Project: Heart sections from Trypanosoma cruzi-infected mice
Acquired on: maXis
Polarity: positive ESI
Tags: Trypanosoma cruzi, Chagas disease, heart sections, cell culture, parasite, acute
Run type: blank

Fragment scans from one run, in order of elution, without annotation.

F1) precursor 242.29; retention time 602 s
78.01:31 81.00:39 85.10:93 94.07:36 95.01:35 108.07:31 110.09:97 111.04:36 113.02:99 124.96:31 127.05:29 129.05:146 130.04:37 131.02:37 131.03:38 135.08:41 137.05:33 147.04:31 148.98:55 154.08:27 160.09:42 161.09:37 162.11:30 185.11:49 198.10:30 201.11:50 221.15:27 242.29:999

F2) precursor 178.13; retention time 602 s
91.06:999 93.05:69 94.90:82 96.07:91 104.05:85 105.07:97 108.08:101 109.08:163 119.05:421 120.05:119 123.09:163 124.10:94 134.09:53 135.09:97 136.09:101 137.08:110 138.06:126 138.11:129 149.06:66 150.08:79 160.06:72 160.08:94 161.09:189 162.09:141 178.07:107 178.10:280 178.12:179

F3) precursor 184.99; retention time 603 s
94.97:79 102.96:154 103.95:173 104.05:87 116.02:70 116.97:999 117.99:116 118.97:137 119.00:46 119.99:99 126.07:106 126.97:209 130.95:75 134.98:58 139.99:63 141.00:72 142.15:77 148.96:84 163.00:70 168.08:43 170.07:75 185.09:48

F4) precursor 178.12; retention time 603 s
74.97:124 84.05:88 90.63:139 91.06:999 95.07:117 97.04:99 105.07:194 107.07:102 116.98:110 118.04:154 119.05:450 120.06:183 121.08:128 121.97:124 123.08:143 124.08:95 131.05:139 134.10:121 135.08:124 136.09:99 137.10:143 138.12:99 147.09:121 161.07:88 162.10:88 163.05:124 178.09:128 178.13:329

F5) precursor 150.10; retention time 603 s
82.07:118 83.06:141 91.06:999 92.05:104 95.06:96 107.07:104 108.07:118 108.94:63 109.08:204 110.06:226 110.08:155 121.10:189 122.09:144 123.09:118 124.08:174 124.97:96 132.06:126 133.06:96 133.08:122 133.99:70 134.07:85 149.71:74 150.06:67 150.10:518 150.13:200

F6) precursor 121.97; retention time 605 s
75.27:30 79.05:38 80.94:108 81.05:80 81.08:72 82.07:95 83.06:48 98.95:214 103.96:32 107.06:143 108.95:45 110.95:56 121.97:999 122.10:232

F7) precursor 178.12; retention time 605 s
80.05:116 84.04:84 91.06:999 92.06:102 94.08:52 95.06:212 97.58:38 98.05:107 105.05:35 109.07:122 109.08:148 110.08:165 110.95:67 118.97:107 119.05:380 120.05:70 120.08:107 121.97:78 135.10:75 136.09:113 137.10:73 137.11:122 138.99:113 149.07:107 162.10:99 178.13:563 178.16:41

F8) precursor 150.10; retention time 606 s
80.05:82 82.07:100 83.06:76 91.06:999 92.06:144 95.06:141 108.08:103 109.08:546 110.07:223 110.08:288 122.10:199 124.97:100 126.94:93 132.06:96 132.08:144 133.08:196 148.08:79 150.11:467 150.12:237

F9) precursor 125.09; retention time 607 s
83.06:999 84.04:26 84.06:71 100.95:27 107.06:141 108.06:22 125.09:298

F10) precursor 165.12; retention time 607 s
79.06:93 83.06:914 84.05:87 95.06:61 96.09:63 97.58:26 106.06:91 107.07:61 108.08:61 120.97:65 121.07:61 121.09:44 122.07:55 122.09:59 123.08:69 124.09:999 125.08:57 126.09:47 135.08:42 136.10:63 148.09:376 149.07:22 150.12:65 165.11:439

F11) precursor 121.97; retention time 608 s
82.05:74 82.07:74 83.06:63 90.94:135 94.04:65 98.95:206 107.06:104 108.95:61 121.97:999 122.00:52 122.07:91 122.10:209

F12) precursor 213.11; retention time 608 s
104.05:105 107.06:92 111.04:114 111.09:108 116.97:82 129.05:140 130.05:168 133.03:120 135.98:76 143.04:143 144.99:114 145.05:70 145.08:79 165.00:73 170.19:282 177.08:67 195.13:67 196.11:70 196.14:101 198.13:140 213.12:999 213.15:35

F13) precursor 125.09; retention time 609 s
83.06:999 84.06:106 107.06:186 108.06:80 125.09:584

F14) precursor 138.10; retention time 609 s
80.05:144 81.07:77 97.04:56 97.08:310 110.06:39 121.08:84 121.75:72 122.07:46 123.12:56 138.10:999

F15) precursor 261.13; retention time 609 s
94.90:175 95.09:237 97.09:121 107.05:202 110.06:157 131.96:121 132.06:107 133.07:148 135.09:130 137.11:139 144.98:54 147.08:121 150.06:179 179.01:170 181.18:67 217.16:112 219.13:107 227.15:161 234.10:143 261.13:999

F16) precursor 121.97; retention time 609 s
79.05:44 82.94:28 83.06:83 89.80:15 94.06:29 95.06:29 98.95:89 100.95:25 121.97:999 122.10:214

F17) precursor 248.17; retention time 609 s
83.06:65 107.06:146 124.09:999 125.09:66 136.09:21 148.09:126 149.09:23 189.11:44 206.15:30 248.22:29

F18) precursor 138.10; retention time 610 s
81.06:108 83.07:91 92.05:59 93.05:86 97.08:118 105.07:66 109.93:69 110.08:89 110.22:69 121.09:123 122.09:162 131.10:34 138.10:999

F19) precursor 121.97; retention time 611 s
80.94:31 83.06:380 95.06:58 97.04:36 98.95:153 106.06:75 108.94:55 121.97:999 122.10:184

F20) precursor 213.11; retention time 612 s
107.06:80 109.09:82 123.09:84 129.05:206 130.05:93 145.05:74 146.09:181 148.98:54 149.07:56 150.98:39 154.54:91 168.07:56 172.08:47 173.10:183 177.08:51 195.10:89 197.79:25 213.11:999 213.14:157 213.24:101

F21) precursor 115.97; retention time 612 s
74.94:440 92.95:999 102.94:241 106.07:106 110.96:55 115.97:123

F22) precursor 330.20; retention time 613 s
82.07:71 83.04:45 83.06:305 84.04:86 100.08:38 107.06:154 107.97:47 121.11:38 121.97:67 124.09:999 125.07:63 125.09:109 133.08:50 134.06:62 148.09:326 165.11:594 166.10:63 166.12:60 167.09:95 171.79:82 190.10:115 207.13:479 208.12:88 214.86:48 230.14:73 272.89:51 280.12:59 330.20:63

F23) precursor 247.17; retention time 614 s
83.06:101 107.06:80 124.09:999 125.09:57 148.09:128 165.12:47 189.12:21 247.17:47

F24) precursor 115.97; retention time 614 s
74.94:999 77.04:82 92.95:954 98.07:73 110.96:265 115.97:652

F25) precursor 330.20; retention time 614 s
77.94:48 83.06:865 84.06:106 107.06:261 108.05:75 124.09:870 125.09:224 126.08:55 129.06:54 147.08:61 147.11:48 148.09:679 149.09:93 155.06:61 165.12:999 166.12:166 167.11:66 189.12:95 190.10:131 196.45:63 199.88:55 207.13:158 208.13:79 230.14:195 231.13:59 308.90:73 328.25:104 330.33:82

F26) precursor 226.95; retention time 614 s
90.98:135 93.05:87 97.94:78 102.96:67 104.95:67 114.95:90 115.96:83 116.97:999 117.98:230 118.97:315 119.97:103 126.97:115 134.06:62 134.96:142 145.95:39 146.78:30 147.08:64 148.09:83 150.97:78 161.95:62 161.97:78 176.99:83 184.99:133

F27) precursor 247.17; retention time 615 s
83.06:106 107.06:84 124.09:999 125.09:71 148.09:136 165.11:28 247.17:31

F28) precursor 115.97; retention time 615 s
74.94:999 92.95:844 97.08:155 102.95:103 107.06:155 108.07:219 110.96:332 111.96:161 116.05:42 116.07:119

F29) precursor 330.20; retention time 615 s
83.06:535 93.96:86 107.06:166 108.04:86 115.05:105 116.99:114 124.09:999 125.09:121 148.09:654 148.68:100 149.37:90 165.11:552 166.10:126 184.89:119 189.12:147 207.13:319 208.13:86 214.87:155 215.88:88 218.87:183 218.90:155 223.91:100 227.89:136 230.14:438 236.89:93 238.88:88 265.55:95 290.16:90

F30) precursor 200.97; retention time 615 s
83.06:81 83.93:157 85.95:285 90.95:78 96.94:333 102.95:143 103.96:155 108.97:78 114.95:350 117.94:76 119.94:93 122.97:88 132.96:999 133.96:162 137.96:140 139.11:78 141.96:176 149.96:74 155.98:414 156.98:131 157.98:83 159.95:71 160.09:86 169.96:102 178.96:112 179.96:102 201.04:76 201.06:88

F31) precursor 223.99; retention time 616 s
84.05:104 85.95:68 95.95:64 96.94:260 101.96:55 102.95:90 103.96:72 110.08:61 114.95:504 115.96:108 116.97:173 118.94:51 120.96:61 125.99:53 130.95:71 131.95:60 132.96:999 133.96:173 135.09:54 136.95:60 137.97:203 139.78:62 142.96:83 155.98:343 156.98:126 169.95:98 177.96:169 182.97:219

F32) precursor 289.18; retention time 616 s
83.05:92 83.06:149 95.09:137 96.94:107 107.06:122 111.06:156 117.95:137 124.09:999 125.09:362 125.97:76 148.09:450 149.09:99 158.93:99 165.12:103 166.10:153 166.12:214 167.09:156 190.08:122 206.87:175 207.87:156 217.92:153 224.91:137 226.89:130 232.11:92 259.03:141 266.89:183 287.20:80 289.12:126

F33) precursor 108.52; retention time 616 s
75.00:185 80.05:35 83.06:53 84.00:999 85.01:55 86.01:56 86.51:756 87.01:49 89.91:53 92.97:67 93.01:421 93.04:43 93.51:50 93.65:26 94.45:59 95.48:50 95.51:476 96.05:56 96.51:112 97.52:49 98.02:44 98.95:152 100.52:78 102.96:49 104.51:55 105.95:73 106.02:112 106.88:27

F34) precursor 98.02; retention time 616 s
75.00:119 78.00:159 84.01:599 84.50:105 86.42:69 86.51:988 86.55:137 89.95:115 92.95:119 93.01:671 94.70:90 95.51:999 96.01:285 98.07:108

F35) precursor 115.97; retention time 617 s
74.94:546 76.93:71 90.95:45 92.95:999 93.95:40 102.95:277 110.96:553 111.96:127 112.97:40 115.97:113

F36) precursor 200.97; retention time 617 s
85.95:113 96.94:231 102.95:97 103.96:207 113.95:70 114.01:84 114.95:388 115.95:74 117.94:155 118.94:68 124.95:74 128.99:92 130.99:86 131.70:80 132.96:999 133.97:117 134.99:113 141.97:74 142.97:72 150.97:90 155.98:320 159.95:135 159.97:64 165.95:64 174.10:68 177.96:173 183.09:64 200.98:119

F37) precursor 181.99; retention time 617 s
84.05:105 84.96:50 90.95:110 96.97:729 97.97:325 99.94:139 107.96:56 112.97:392 113.96:342 114.95:75 114.98:170 116.98:71 117.95:809 118.94:103 127.94:133 130.98:335 131.98:76 132.96:228 133.06:52 135.96:999 136.96:58 137.96:53 139.10:58 140.96:211 153.97:170 158.97:272 163.08:50 176.98:98

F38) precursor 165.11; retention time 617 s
82.07:76 83.06:155 84.96:186 96.07:99 96.97:74 97.08:81 102.98:123 107.06:999 108.07:157 112.96:65 116.98:85 117.97:94 120.97:76 123.08:74 124.09:833 125.08:45 128.96:47 132.07:52 133.98:40 136.06:130 147.10:94 148.08:65 165.11:119 165.15:105

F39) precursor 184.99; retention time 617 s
75.95:45 84.95:24 90.96:24 93.96:127 94.97:29 98.96:26 100.94:29 102.96:131 103.95:24 104.96:29 109.96:27 114.95:32 115.95:24 116.97:999 117.98:468 118.97:52 119.98:89 120.96:30 125.07:31 126.97:82 127.98:55 128.96:32 134.98:44 135.99:35 136.98:28 139.99:43 148.96:60 160.97:47

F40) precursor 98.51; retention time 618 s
74.94:34 75.00:603 75.50:71 84.01:958 84.50:192 86.01:99 86.07:43 86.51:192 86.60:33 87.01:412 87.51:67 88.01:36 88.44:34 88.48:32 89.95:244 90.95:209 92.95:61 93.01:999 93.51:134 93.96:32 94.51:59 95.01:48 95.43:39 95.51:705 96.01:474 96.12:32 96.51:117 97.01:187

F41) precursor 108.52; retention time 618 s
75.00:399 80.94:90 84.01:999 84.05:100 84.50:116 86.01:350 86.51:757 86.77:100 87.01:896 89.91:180 89.95:317 90.91:134 90.95:103 92.51:183 93.01:116 93.51:360 95.02:324 95.51:494 96.01:798 97.01:188 97.52:131 97.95:144 98.02:88 98.95:152 99.95:260 104.02:126 106.02:124 108.91:98

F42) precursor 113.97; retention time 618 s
89.95:242 90.95:999 99.01:98 99.95:53 100.94:195 107.96:51 108.01:67 108.52:33 108.96:374 113.96:55

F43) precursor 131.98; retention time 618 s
85.00:71 85.50:97 86.05:63 88.01:81 89.91:762 89.93:69 90.90:584 90.95:999 91.90:57 91.95:67 97.01:678 100.94:69 106.02:247 106.52:59 106.97:97 107.95:63 108.92:305 108.96:198 115.97:129 116.97:229 117.06:57 118.91:287 120.97:63 121.97:597 126.93:91 128.95:111 131.93:99 131.97:164

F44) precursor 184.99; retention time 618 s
75.95:30 85.05:27 90.95:59 93.96:80 98.97:23 102.96:109 109.96:29 111.97:25 114.97:52 116.97:999 117.98:310 118.97:92 119.98:79 120.95:46 126.97:116 127.98:31 132.97:51 133.96:38 134.99:50 136.95:33 148.96:50 150.96:21 161.97:21

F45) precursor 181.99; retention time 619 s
74.95:130 84.96:85 90.95:475 96.97:453 97.97:999 99.94:133 108.96:131 111.97:108 112.97:162 113.96:685 114.98:125 115.98:283 117.95:788 118.94:94 127.94:126 129.98:65 130.98:136 131.98:946 132.96:215 135.96:471 136.95:420 139.96:72 140.96:190 141.96:171 153.97:267 154.97:66 158.97:152 159.97:255

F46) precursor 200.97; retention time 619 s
83.93:107 85.95:336 90.04:107 90.95:107 95.95:128 96.05:104 97.95:104 100.94:159 101.95:131 102.94:208 103.96:208 105.63:128 114.95:440 128.96:159 130.95:168 131.96:195 131.98:354 132.96:999 133.96:513 137.97:217 141.93:110 146.96:153 148.98:269 149.98:208 155.98:409 159.95:140 177.94:128 177.96:385

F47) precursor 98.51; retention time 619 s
75.00:282 75.50:142 76.99:30 78.00:42 84.01:518 84.50:133 86.01:78 86.51:334 87.01:892 88.96:43 89.95:45 89.99:34 90.95:492 91.19:39 93.01:272 93.51:324 94.96:24 95.01:27 95.51:248 96.01:999 96.51:76 96.70:28 97.01:276

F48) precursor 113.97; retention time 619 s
89.95:138 90.95:999 92.95:22 99.01:49 100.94:118 108.01:32 108.96:374 109.01:31 113.97:46

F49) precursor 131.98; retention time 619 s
74.94:41 88.01:44 89.91:251 89.97:45 90.90:999 90.95:995 92.95:45 97.01:97 100.95:86 106.02:127 106.95:45 107.01:44 107.92:97 108.92:348 108.96:428 109.96:40 110.91:37 110.96:40 113.96:135 115.97:70 116.97:72 120.04:33 121.95:34 121.97:83 122.97:30 126.93:135 126.96:31 131.97:135

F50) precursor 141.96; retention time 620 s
74.95:366 84.95:110 90.95:999 92.95:106 93.96:63 96.97:54 97.97:482 98.97:43 99.94:83 100.94:55 105.94:67 108.96:349 113.97:681 115.98:230 116.97:249 117.95:85 117.97:77 118.94:285 118.97:155 119.96:51 121.94:68 126.97:109 127.94:42 130.97:49 131.98:430 135.96:160 136.96:566 137.97:41

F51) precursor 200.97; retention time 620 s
84.96:126 90.95:245 96.94:377 108.96:170 114.95:182 114.98:212 115.96:132 115.99:138 116.98:147 121.97:239 127.99:135 129.95:170 130.97:147 131.96:224 131.98:601 132.96:999 133.98:135 135.10:117 135.95:168 146.96:111 148.98:296 149.98:502 155.97:518 159.95:153 172.97:108 176.97:120 177.96:263 177.98:161
